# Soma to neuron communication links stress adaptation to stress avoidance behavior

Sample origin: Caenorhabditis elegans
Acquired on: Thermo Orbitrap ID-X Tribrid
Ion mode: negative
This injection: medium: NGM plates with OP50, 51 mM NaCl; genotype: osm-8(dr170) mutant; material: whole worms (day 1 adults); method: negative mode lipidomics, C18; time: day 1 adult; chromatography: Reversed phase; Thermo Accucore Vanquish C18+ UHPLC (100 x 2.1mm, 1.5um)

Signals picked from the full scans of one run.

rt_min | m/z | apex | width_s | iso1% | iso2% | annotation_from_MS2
20.15 | 996.8340 | 7.7e5 | 6 | 67 | 18 |
20.17 | 465.3068 | 4.3e5 | 132 | - | - |
20.17 | 992.8032 | 3.4e5 | 8 | 72 | - |
20.22 | 1010.8135 | 3.6e5 | 9 | 64 | 17 |
20.25 | 878.5004 | 5.8e6 | 6 | 45 | 12 |
20.25 | 881.4753 | 8.8e5 | 5 | 47 | - |
20.25 | 940.5157 | 4.5e5 | 5 | - | - |
20.25 | 995.8223 | 3.8e5 | 6 | - | - |
20.25 | 980.8032 | 3.3e5 | 11 | 49 | - |
20.25 | 978.4617 | 3.0e5 | 5 | - | - |
20.38 | 1008.8343 | 4.9e5 | 8 | 64 | 27 |
20.40 | 982.8187 | 3.4e5 | 10 | 68 | 27 |
20.43 | 994.8188 | 1.5e6 | 6 | 71 | - |
20.49 | 284.2674 | 1.5e6 | 424 | - | - |
20.49 | 996.8341 | 1.3e6 | 6 | 65 | 21 |
20.59 | 906.5316 | 3.8e6 | 6 | 47 | - |
20.64 | 390.3125 | 5.5e5 | 110 | - | - |
20.79 | 937.7696 | 6.0e5 | 9 | 70 | 24 |
20.86 | 934.5628 | 1.8e6 | 4 | 46 | 14 |
21.02 | 965.8005 | 1.4e6 | 8 | 60 | 22 |
21.06 | 962.5939 | 7.9e5 | 3 | 52 | 13 |
21.20 | 993.8318 | 1.3e6 | 8 | 68 | 26 |
21.25 | 293.1755 | 3.9e5 | 225 | - | - | C17H25O4-
21.25 | 990.6252 | 3.5e5 | 3 | 58 | 16 |
21.36 | 1021.8631 | 5.7e5 | 7 | 71 | 26 |
21.39 | 287.9941 | 5.9e6 | 363 | - | - |
21.43 | 288.9978 | 3.3e5 | 200 | - | - |
21.47 | 288.9940 | 5.4e5 | 244 | - | - |
21.49 | 288.0304 | 1.1e6 | 143 | - | - |
21.49 | 285.9996 | 3.2e5 | 220 | - | - |
21.64 | 290.9685 | 3.7e5 | 111 | 5 | - |
21.67 | 283.2641 | 7.5e6 | 444 | - | - | C18H35O2-
22.46 | 389.3088 | 2.4e6 | 289 | - | - | C22H45O3S-
25.35 | 365.2668 | 3.2e5 | 261 | - | - |
26.34 | 387.0257 | 3.5e6 | 6 | 12 | 2 |
26.34 | 469.0287 | 2.0e6 | 6 | 14 | 4 |
26.34 | 551.0319 | 1.4e6 | 6 | 16 | 4 |
26.34 | 633.0348 | 7.8e5 | 5 | 20 | - |
26.34 | 715.0376 | 5.7e5 | 5 | 19 | - |
26.34 | 797.0403 | 2.5e5 | 5 | - | - |
26.37 | 305.0229 | 4.4e6 | 6 | 8 | 1 |
26.37 | 593.0200 | 3.6e5 | 7 | 15 | - |
26.37 | 675.0228 | 3.0e5 | 6 | 17 | - |
26.37 | 757.0256 | 2.9e5 | 6 | 21 | - |
26.46 | 282.9481 | 3.6e5 | 9 | - | - |
